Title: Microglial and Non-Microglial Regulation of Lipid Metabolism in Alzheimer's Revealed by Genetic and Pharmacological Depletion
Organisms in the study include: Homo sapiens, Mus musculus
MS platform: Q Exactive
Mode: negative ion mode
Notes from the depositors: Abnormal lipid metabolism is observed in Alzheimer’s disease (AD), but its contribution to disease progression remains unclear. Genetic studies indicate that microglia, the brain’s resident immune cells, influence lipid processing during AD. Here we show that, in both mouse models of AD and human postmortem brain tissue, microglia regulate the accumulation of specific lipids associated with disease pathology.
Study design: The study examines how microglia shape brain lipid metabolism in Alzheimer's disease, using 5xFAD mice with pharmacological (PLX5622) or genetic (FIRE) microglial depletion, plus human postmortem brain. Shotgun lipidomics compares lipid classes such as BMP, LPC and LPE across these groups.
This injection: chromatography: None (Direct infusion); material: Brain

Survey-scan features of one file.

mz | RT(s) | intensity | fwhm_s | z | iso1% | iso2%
958.916 | 49 | 5.0e4 | 9 | - | - | -
752.942 | 49 | 4.4e4 | 4 | - | - | -
820.639 | 49 | 5.0e4 | 6 | - | - | -
821.932 | 49 | 4.7e4 | 6 | - | - | -
567.443 | 49 | 4.3e4 | 3 | - | - | -
558.952 | 49 | 3.6e4 | 4 | - | - | -
680.572 | 50 | 5.0e4 | 6 | - | - | -
853.842 | 50 | 3.5e4 | 3 | - | - | -
858.550 | 51 | 3.7e4 | 4 | - | - | -
880.607 | 52 | 4.9e4 | 5 | - | - | -
908.920 | 54 | 5.3e4 | 8 | - | - | -
898.505 | 54 | 5.1e4 | 10 | - | - | -
875.924 | 54 | 4.4e4 | 4 | - | - | -
744.411 | 54 | 4.4e4 | 5 | - | - | -
877.669 | 54 | 4.3e4 | 10 | - | - | -
886.505 | 55 | 5.2e4 | 6 | - | - | -
823.540 | 55 | 4.9e4 | 4 | - | - | -
567.443 | 55 | 4.8e4 | 4 | - | - | -
590.497 | 55 | 4.2e4 | 4 | - | - | -
808.927 | 55 | 3.8e4 | 5 | - | - | -
659.517 | 55 | 5.1e4 | 9 | - | - | -
884.444 | 55 | 4.9e4 | 8 | - | - | -
760.582 | 55 | 4.7e4 | 22 | - | - | -
736.947 | 55 | 3.6e4 | 3 | - | - | -
537.265 | 57 | 5.3e4 | 5 | - | - | -
898.484 | 57 | 5.2e4 | 6 | - | - | -
865.667 | 57 | 4.6e4 | 5 | - | - | -
780.408 | 57 | 4.5e4 | 7 | - | - | -
783.568 | 57 | 4.4e4 | 6 | - | - | -
776.477 | 57 | 4.4e4 | 7 | - | - | -
886.441 | 58 | 4.1e4 | 5 | - | - | -
785.486 | 58 | 5.2e4 | 8 | - | - | -
531.302 | 58 | 5.0e4 | 9 | - | - | -
715.565 | 58 | 4.1e4 | 5 | - | - | -
904.513 | 59 | 4.3e4 | 11 | - | - | -
655.504 | 59 | 4.2e4 | 6 | - | - | -
845.543 | 60 | 4.9e4 | 8 | - | - | -
855.933 | 60 | 5.2e4 | 13 | - | - | -
641.525 | 60 | 5.2e4 | 8 | - | - | -
618.963 | 60 | 4.9e4 | 5 | - | - | -
820.639 | 63 | 5.2e4 | 5 | - | - | -
754.512 | 63 | 5.0e4 | 4 | - | - | -
568.265 | 63 | 4.7e4 | 4 | - | - | -
893.617 | 63 | 4.7e4 | 9 | - | - | -
810.597 | 63 | 4.2e4 | 5 | - | - | -
895.577 | 64 | 4.4e4 | 9 | - | - | -
783.567 | 65 | 4.1e4 | 6 | - | - | -
724.429 | 66 | 4.0e4 | 3 | - | - | -
879.497 | 66 | 3.9e4 | 5 | - | - | -
680.507 | 66 | 4.9e4 | 5 | - | - | -
845.606 | 66 | 4.7e4 | 2 | - | - | -
877.669 | 66 | 4.5e4 | 6 | - | - | -
780.408 | 66 | 4.5e4 | 6 | - | - | -
618.963 | 66 | 4.1e4 | 5 | - | - | -
823.540 | 67 | 3.8e4 | 4 | - | - | -
730.562 | 68 | 4.2e4 | 7 | - | - | -
545.318 | 68 | 3.9e4 | 5 | - | - | -
685.587 | 69 | 4.6e4 | 7 | - | - | -
791.596 | 69 | 3.4e4 | 4 | - | - | -
776.477 | 69 | 5.2e4 | 10 | - | - | -
783.528 | 69 | 5.0e4 | 6 | - | - | -
633.501 | 69 | 3.8e4 | 10 | - | - | -
819.571 | 69 | 3.4e4 | 7 | - | - | -
904.514 | 70 | 4.0e4 | 5 | - | - | -
760.483 | 70 | 4.3e4 | 3 | - | - | -
870.618 | 70 | 4.2e4 | 10 | - | - | -
821.932 | 71 | 5.3e4 | 12 | - | - | -
660.951 | 71 | 5.1e4 | 9 | - | - | -
668.960 | 71 | 4.4e4 | 8 | - | - | -
988.924 | 71 | 4.0e4 | 5 | - | - | -
776.495 | 72 | 4.3e4 | 8 | - | - | -
718.530 | 72 | 4.2e4 | 9 | - | - | -
545.318 | 73 | 4.7e4 | 9 | - | - | -
821.465 | 73 | 4.5e4 | 5 | - | - | -
779.477 | 73 | 4.3e4 | 10 | - | - | -
783.567 | 73 | 3.8e4 | 8 | - | - | -
838.536 | 75 | 4.9e4 | 6 | - | - | -
845.542 | 75 | 4.1e4 | 4 | - | - | -
856.496 | 76 | 5.2e4 | 5 | - | - | -
783.528 | 76 | 5.1e4 | 4 | - | - | -
772.580 | 76 | 4.9e4 | 4 | - | - | -
680.571 | 76 | 4.8e4 | 6 | - | - | -
785.486 | 76 | 4.8e4 | 13 | - | - | -
898.504 | 76 | 4.7e4 | 13 | - | - | -
878.517 | 76 | 4.5e4 | 6 | - | - | -
791.596 | 76 | 3.8e4 | 4 | - | - | -
847.502 | 76 | 3.8e4 | 2 | - | - | -
536.960 | 77 | 4.9e4 | 9 | - | - | -
752.555 | 78 | 5.0e4 | 4 | - | - | -
760.582 | 79 | 4.3e4 | 15 | - | - | -
741.500 | 79 | 4.1e4 | 4 | - | - | -
732.551 | 79 | 4.1e4 | 6 | - | - | -
779.477 | 79 | 3.7e4 | 4 | - | - | -
636.953 | 80 | 4.8e4 | 7 | - | - | -
833.517 | 80 | 4.4e4 | 4 | - | - | -
754.512 | 80 | 4.3e4 | 17 | - | - | -
852.524 | 80 | 4.0e4 | 4 | - | - | -
537.265 | 81 | 4.8e4 | 13 | - | - | -
710.947 | 81 | 4.6e4 | 6 | - | - | -
889.668 | 81 | 4.2e4 | 5 | - | - | -
655.504 | 81 | 5.2e4 | 6 | - | - | -
552.955 | 81 | 5.1e4 | 5 | - | - | -
845.606 | 81 | 4.9e4 | 6 | - | - | -
988.839 | 81 | 4.8e4 | 6 | - | - | -
900.483 | 81 | 4.4e4 | 5 | - | - | -
944.506 | 82 | 4.3e4 | 3 | - | - | -
632.507 | 82 | 5.0e4 | 5 | - | - | -
726.452 | 83 | 5.0e4 | 19 | - | - | -
833.502 | 83 | 3.5e4 | 4 | - | - | -
626.525 | 84 | 4.8e4 | 8 | - | - | -
820.538 | 84 | 4.2e4 | 7 | - | - | -
898.504 | 85 | 5.2e4 | 15 | - | - | -
851.609 | 85 | 4.9e4 | 21 | - | - | -
856.533 | 85 | 4.3e4 | 5 | - | - | -
876.482 | 85 | 4.3e4 | 7 | - | - | -
785.486 | 85 | 4.5e4 | 4 | - | - | -
808.927 | 86 | 4.5e4 | 13 | - | - | -
845.542 | 87 | 5.1e4 | 5 | - | - | -
833.517 | 87 | 4.3e4 | 4 | - | - | -
715.565 | 87 | 4.8e4 | 7 | - | - | -
807.675 | 88 | 4.4e4 | 6 | - | - | -
618.963 | 88 | 4.2e4 | 5 | - | - | -
590.497 | 89 | 5.2e4 | 5 | - | - | -
783.528 | 89 | 4.7e4 | 8 | - | - | -
685.588 | 89 | 4.5e4 | 10 | - | - | -
878.517 | 91 | 5.0e4 | 6 | - | - | -
886.504 | 91 | 4.3e4 | 5 | - | - | -
861.545 | 91 | 3.9e4 | 4 | - | - | -
819.571 | 92 | 3.8e4 | 4 | - | - | -
785.486 | 92 | 5.2e4 | 10 | - | - | -
876.482 | 92 | 4.5e4 | 5 | - | - | -
879.497 | 92 | 3.8e4 | 4 | - | - | -
718.531 | 94 | 5.2e4 | 15 | - | - | -
824.527 | 94 | 4.8e4 | 3 | - | - | -
500.252 | 95 | 4.7e4 | 6 | - | - | -
689.482 | 95 | 5.3e4 | 4 | - | - | -
845.543 | 95 | 5.2e4 | 4 | - | - | -
680.507 | 95 | 5.2e4 | 40 | - | - | -
758.566 | 95 | 5.1e4 | 6 | - | - | -
668.960 | 95 | 5.0e4 | 7 | - | - | -
975.917 | 95 | 4.9e4 | 6 | - | - | -
680.572 | 95 | 4.8e4 | 15 | - | - | -
542.372 | 95 | 4.7e4 | 5 | - | - | -
746.556 | 95 | 4.4e4 | 4 | - | - | -
590.497 | 96 | 5.3e4 | 13 | - | - | -
832.541 | 96 | 4.8e4 | 12 | - | - | -
626.525 | 96 | 4.6e4 | 8 | - | - | -
809.588 | 96 | 4.3e4 | 9 | - | - | -
776.477 | 96 | 4.2e4 | 8 | - | - | -
545.318 | 97 | 4.9e4 | 9 | - | - | -
856.514 | 97 | 4.9e4 | 8 | - | - | -
889.667 | 97 | 4.8e4 | 8 | - | - | -
918.926 | 97 | 4.5e4 | 10 | - | - | -
783.529 | 97 | 4.7e4 | 9 | - | - | -
925.921 | 97 | 4.6e4 | 17 | - | - | -
861.545 | 98 | 4.4e4 | 8 | - | - | -
807.569 | 100 | 4.9e4 | 9 | - | - | -
958.916 | 100 | 4.3e4 | 23 | - | - | -
702.541 | 100 | 4.1e4 | 7 | - | - | -
859.658 | 100 | 3.6e4 | 3 | - | - | -
730.562 | 100 | 4.6e4 | 8 | - | - | -
923.608 | 100 | 4.6e4 | 14 | - | - | -
531.302 | 100 | 4.6e4 | 3 | - | - | -
814.512 | 100 | 4.5e4 | 11 | - | - | -
732.550 | 100 | 4.3e4 | 5 | - | - | -
833.501 | 101 | 4.6e4 | 9 | - | - | -
830.624 | 101 | 4.7e4 | 10 | - | - | -
895.577 | 103 | 4.4e4 | 6 | - | - | -
770.566 | 104 | 4.3e4 | 6 | - | - | -
760.582 | 104 | 4.0e4 | 6 | - | - | -
795.592 | 104 | 3.8e4 | 5 | - | - | -
903.520 | 104 | 3.7e4 | 5 | - | - | -
821.465 | 104 | 3.9e4 | 9 | - | - | -
820.602 | 105 | 5.3e4 | 4 | - | - | -
754.548 | 105 | 4.7e4 | 12 | - | - | -
542.371 | 105 | 4.2e4 | 7 | - | - | -
531.302 | 105 | 4.2e4 | 9 | - | - | -
845.542 | 105 | 3.9e4 | 4 | - | - | -
641.525 | 105 | 3.8e4 | 4 | - | - | -
849.593 | 105 | 5.3e4 | 8 | - | - | -
655.504 | 105 | 3.9e4 | 5 | - | - | -
636.953 | 106 | 4.8e4 | 7 | - | - | -
780.408 | 106 | 4.7e4 | 6 | - | - | -
874.649 | 107 | 4.8e4 | 5 | - | - | -
867.518 | 108 | 3.5e4 | 6 | - | - | -
754.512 | 108 | 4.2e4 | 7 | - | - | -
741.500 | 109 | 3.5e4 | 4 | - | - | -
807.569 | 109 | 5.3e4 | 12 | - | - | -
851.608 | 109 | 5.1e4 | 11 | - | - | -
724.429 | 109 | 4.0e4 | 9 | - | - | -
838.519 | 109 | 3.9e4 | 4 | - | - | -
780.408 | 110 | 3.8e4 | 6 | - | - | -
820.638 | 110 | 3.1e4 | 7 | - | - | -
718.530 | 111 | 4.2e4 | 5 | - | - | -
718.957 | 111 | 3.9e4 | 6 | - | - | -
847.502 | 111 | 3.5e4 | 8 | - | - | -
631.485 | 112 | 5.3e4 | 4 | - | - | -
820.539 | 112 | 5.1e4 | 15 | - | - | -
884.444 | 112 | 4.9e4 | 17 | - | - | -
919.595 | 112 | 4.2e4 | 5 | - | - | -
755.941 | 112 | 3.9e4 | 13 | - | - | -
861.544 | 112 | 3.8e4 | 3 | - | - | -
988.924 | 115 | 5.3e4 | 6 | - | - | -
597.425 | 115 | 4.7e4 | 9 | - | - | -
838.536 | 115 | 4.7e4 | 4 | - | - | -
958.916 | 115 | 4.5e4 | 2 | - | - | -
833.502 | 115 | 4.2e4 | 5 | - | - | -
870.617 | 115 | 4.2e4 | 6 | - | - | -
876.482 | 116 | 5.0e4 | 8 | - | - | -
820.601 | 116 | 4.8e4 | 5 | - | - | -
849.593 | 116 | 4.5e4 | 8 | - | - | -
654.556 | 116 | 4.3e4 | 7 | - | - | -
809.587 | 116 | 5.1e4 | 6 | - | - | -
821.606 | 117 | 3.9e4 | 10 | 3 | 153 | -
560.451 | 118 | 4.6e4 | 3 | - | - | -
636.953 | 118 | 4.4e4 | 7 | - | - | -
884.470 | 119 | 4.9e4 | 6 | - | - | -
886.441 | 120 | 5.1e4 | 22 | - | - | -
873.593 | 120 | 4.7e4 | 8 | - | - | -
785.486 | 120 | 4.2e4 | 4 | - | - | -
545.318 | 120 | 4.7e4 | 10 | - | - | -
848.561 | 121 | 4.8e4 | 4 | - | - | -
783.528 | 121 | 4.6e4 | 19 | - | - | -
975.917 | 121 | 4.5e4 | 4 | - | - | -
758.566 | 121 | 4.9e4 | 9 | - | - | -
904.594 | 121 | 4.7e4 | 9 | - | - | -
856.496 | 121 | 4.6e4 | 3 | - | - | -
655.948 | 121 | 4.5e4 | 2 | - | - | -
988.924 | 122 | 4.9e4 | 6 | - | - | -
736.947 | 122 | 4.2e4 | 3 | - | - | -
904.513 | 123 | 5.2e4 | 8 | - | - | -
783.567 | 123 | 4.4e4 | 5 | - | - | -
819.571 | 123 | 4.0e4 | 5 | - | - | -
577.260 | 125 | 5.2e4 | 3 | - | - | -
632.445 | 126 | 5.3e4 | 8 | - | - | -
747.432 | 126 | 5.2e4 | 3 | - | - | -
685.587 | 126 | 5.2e4 | 7 | - | - | -
834.575 | 126 | 4.7e4 | 6 | - | - | -
944.506 | 127 | 4.7e4 | 10 | - | - | -
710.947 | 127 | 5.0e4 | 8 | - | - | -
542.372 | 127 | 4.6e4 | 6 | - | - | -
820.539 | 127 | 4.5e4 | 10 | - | - | -
814.512 | 128 | 5.3e4 | 5 | - | - | -
568.966 | 128 | 4.6e4 | 4 | - | - | -
919.596 | 128 | 4.5e4 | 3 | - | - | -
633.501 | 129 | 5.0e4 | 6 | - | - | -
577.260 | 130 | 5.1e4 | 4 | - | - | -
659.516 | 130 | 4.7e4 | 4 | - | - | -
783.529 | 131 | 4.8e4 | 4 | - | - | -
732.550 | 131 | 5.0e4 | 18 | - | - | -
599.317 | 131 | 4.0e4 | 5 | - | - | -
730.562 | 132 | 4.8e4 | 5 | - | - | -
845.606 | 132 | 4.3e4 | 6 | - | - | -
738.942 | 132 | 4.9e4 | 8 | - | - | -
689.481 | 133 | 5.2e4 | 5 | - | - | -
861.544 | 133 | 4.9e4 | 5 | - | - | -
772.580 | 133 | 5.1e4 | 4 | - | - | -
636.953 | 134 | 5.1e4 | 5 | - | - | -
846.478 | 134 | 5.2e4 | 3 | - | - | -
654.556 | 136 | 5.2e4 | 9 | - | - | -
747.432 | 138 | 5.1e4 | 7 | - | - | -
755.941 | 139 | 5.3e4 | 4 | - | - | -
788.823 | 140 | 5.2e4 | 7 | - | - | -
570.946 | 142 | 4.7e4 | 7 | - | - | -
710.947 | 143 | 4.6e4 | 6 | - | - | -
850.567 | 145 | 5.2e4 | 3 | - | - | -
754.511 | 145 | 5.0e4 | 6 | - | - | -
820.539 | 145 | 4.4e4 | 7 | - | - | -
876.482 | 145 | 4.2e4 | 3 | - | - | -
872.633 | 146 | 5.2e4 | 15 | - | - | -
618.963 | 146 | 5.1e4 | 4 | - | - | -
935.941 | 146 | 4.9e4 | 4 | - | - | -
730.562 | 148 | 5.0e4 | 10 | - | - | -
851.609 | 149 | 5.0e4 | 18 | - | - | -
873.593 | 149 | 4.5e4 | 6 | - | - | -
636.954 | 151 | 5.0e4 | 5 | - | - | -
845.606 | 151 | 4.0e4 | 5 | - | - | -
610.448 | 152 | 5.1e4 | 9 | - | - | -
710.947 | 154 | 5.1e4 | 11 | - | - | -
805.470 | 154 | 4.9e4 | 4 | - | - | -
886.441 | 154 | 5.3e4 | 6 | - | - | -
904.513 | 154 | 5.2e4 | 4 | - | - | -
898.504 | 154 | 5.1e4 | 10 | - | - | -
877.668 | 154 | 5.1e4 | 3 | - | - | -
718.956 | 154 | 5.1e4 | 4 | - | - | -
531.302 | 154 | 4.9e4 | 16 | - | - | -
877.623 | 155 | 5.0e4 | 5 | - | - | -
500.252 | 155 | 4.5e4 | 5 | - | - | -
741.500 | 155 | 4.1e4 | 5 | - | - | -
809.562 | 156 | 5.3e4 | 10 | - | - | -
919.596 | 156 | 4.6e4 | 4 | - | - | -
730.562 | 159 | 5.3e4 | 9 | - | - | -
626.525 | 159 | 4.8e4 | 10 | - | - | -
693.441 | 159 | 4.6e4 | 6 | - | - | -
783.528 | 159 | 4.6e4 | 3 | - | - | -
826.430 | 160 | 5.0e4 | 5 | - | - | -
571.108 | 161 | 5.3e4 | 8 | - | - | -
680.507 | 161 | 5.0e4 | 5 | - | - | -
806.498 | 162 | 5.1e4 | 8 | - | - | -
935.941 | 163 | 5.0e4 | 5 | - | - | -
884.444 | 163 | 4.6e4 | 5 | - | - | -
686.854 | 163 | 4.6e4 | 3 | - | - | -
876.583 | 164 | 4.9e4 | 5 | - | - | -
776.477 | 164 | 5.0e4 | 6 | - | - | -
855.519 | 164 | 4.9e4 | 4 | - | - | -
874.649 | 164 | 4.7e4 | 3 | - | - | -
849.593 | 165 | 4.2e4 | 5 | - | - | -
988.924 | 165 | 4.9e4 | 4 | - | - | -
680.506 | 167 | 4.6e4 | 5 | - | - | -
754.511 | 168 | 4.9e4 | 3 | - | - | -
680.571 | 168 | 4.8e4 | 7 | - | - | -
858.654 | 169 | 5.0e4 | 8 | - | - | -
760.582 | 170 | 4.8e4 | 10 | - | - | -
528.447 | 170 | 4.2e4 | 7 | - | - | -
819.571 | 170 | 4.2e4 | 8 | - | - | -
633.501 | 170 | 4.7e4 | 8 | - | - | -
741.500 | 170 | 4.0e4 | 4 | - | - | -
608.949 | 171 | 5.3e4 | 8 | - | - | -
848.562 | 171 | 4.6e4 | 5 | - | - | -
718.529 | 172 | 5.3e4 | 8 | - | - | -
969.942 | 173 | 4.6e4 | 4 | - | - | -
710.947 | 175 | 5.2e4 | 5 | - | - | -
824.527 | 175 | 4.8e4 | 4 | - | - | -
847.502 | 175 | 4.8e4 | 8 | - | - | -
570.962 | 175 | 4.4e4 | 4 | - | - | -
536.960 | 175 | 5.3e4 | 4 | - | - | -
654.556 | 175 | 5.1e4 | 10 | - | - | -
702.540 | 175 | 4.5e4 | 4 | - | - | -
886.441 | 176 | 4.7e4 | 5 | - | - | -
746.557 | 177 | 5.3e4 | 12 | - | - | -
566.951 | 177 | 4.5e4 | 6 | - | - | -
969.942 | 181 | 4.8e4 | 7 | - | - | -
780.408 | 181 | 5.1e4 | 17 | - | - | -
783.569 | 181 | 4.6e4 | 5 | - | - | -
823.540 | 181 | 4.3e4 | 4 | - | - | -
836.924 | 182 | 4.8e4 | 3 | - | - | -
511.370 | 182 | 4.3e4 | 9 | - | - | -
626.525 | 183 | 5.2e4 | 18 | - | - | -
876.482 | 183 | 5.2e4 | 5 | - | - | -
758.566 | 183 | 5.0e4 | 21 | - | - | -
941.916 | 186 | 4.5e4 | 5 | - | - | -
730.562 | 186 | 5.0e4 | 7 | - | - | -
904.513 | 187 | 4.7e4 | 3 | - | - | -
568.966 | 187 | 5.2e4 | 16 | - | - | -
536.960 | 187 | 5.1e4 | 12 | - | - | -
820.639 | 187 | 3.9e4 | 5 | - | - | -
528.447 | 188 | 4.0e4 | 5 | - | - | -
820.602 | 188 | 4.4e4 | 3 | - | - | -
906.592 | 189 | 5.1e4 | 6 | - | - | -
856.515 | 189 | 4.5e4 | 4 | - | - | -
590.497 | 189 | 4.7e4 | 4 | - | - | -
633.501 | 190 | 4.7e4 | 6 | - | - | -
819.570 | 190 | 5.3e4 | 7 | - | - | -
866.516 | 190 | 5.2e4 | 2 | - | - | -
921.845 | 191 | 4.6e4 | 4 | - | - | -
898.485 | 192 | 4.4e4 | 6 | - | - | -
636.954 | 192 | 4.3e4 | 5 | - | - | -
874.649 | 193 | 4.3e4 | 9 | - | - | -
820.540 | 193 | 5.3e4 | 6 | - | - | -
760.581 | 193 | 4.1e4 | 3 | - | - | -
877.669 | 194 | 5.1e4 | 10 | - | - | -
754.549 | 194 | 4.8e4 | 5 | - | - | -
944.506 | 196 | 4.9e4 | 5 | - | - | -
821.466 | 196 | 4.8e4 | 5 | - | - | -
802.955 | 196 | 4.1e4 | 5 | - | - | -
626.525 | 197 | 4.5e4 | 6 | - | - | -
856.496 | 198 | 4.3e4 | 6 | - | - | -
746.557 | 198 | 4.4e4 | 4 | - | - | -
845.606 | 198 | 4.4e4 | 2 | - | - | -
770.566 | 200 | 4.9e4 | 3 | - | - | -
832.540 | 200 | 4.4e4 | 4 | - | - | -
571.108 | 200 | 4.8e4 | 13 | - | - | -
528.447 | 201 | 4.4e4 | 4 | - | - | -
870.618 | 201 | 4.3e4 | 7 | - | - | -
814.513 | 203 | 5.2e4 | 8 | - | - | -
726.453 | 203 | 4.3e4 | 3 | - | - | -
876.483 | 204 | 5.2e4 | 5 | - | - | -
641.524 | 204 | 5.1e4 | 6 | - | - | -
874.649 | 204 | 5.1e4 | 6 | - | - | -
890.680 | 204 | 4.7e4 | 7 | - | - | -
865.667 | 204 | 4.1e4 | 4 | - | - | -
552.955 | 206 | 5.1e4 | 10 | - | - | -
838.935 | 206 | 3.9e4 | 4 | - | - | -
656.572 | 208 | 4.7e4 | 7 | - | - | -
736.947 | 208 | 5.2e4 | 9 | - | - | -
569.439 | 209 | 4.4e4 | 13 | - | - | -
802.955 | 210 | 4.7e4 | 4 | - | - | -
856.497 | 210 | 4.3e4 | 2 | - | - | -
895.577 | 211 | 5.3e4 | 6 | - | - | -
568.966 | 211 | 5.0e4 | 9 | - | - | -
886.441 | 211 | 4.4e4 | 5 | - | - | -
880.607 | 212 | 5.0e4 | 11 | - | - | -
755.941 | 213 | 4.5e4 | 7 | - | - | -
800.562 | 214 | 5.2e4 | 5 | - | - | -
845.543 | 214 | 5.0e4 | 4 | - | - | -
850.566 | 214 | 4.2e4 | 2 | - | - | -
760.581 | 214 | 3.7e4 | 4 | - | - | -
610.448 | 215 | 5.3e4 | 4 | - | - | -
758.566 | 215 | 5.1e4 | 20 | - | - | -
776.477 | 215 | 4.9e4 | 6 | - | - | -
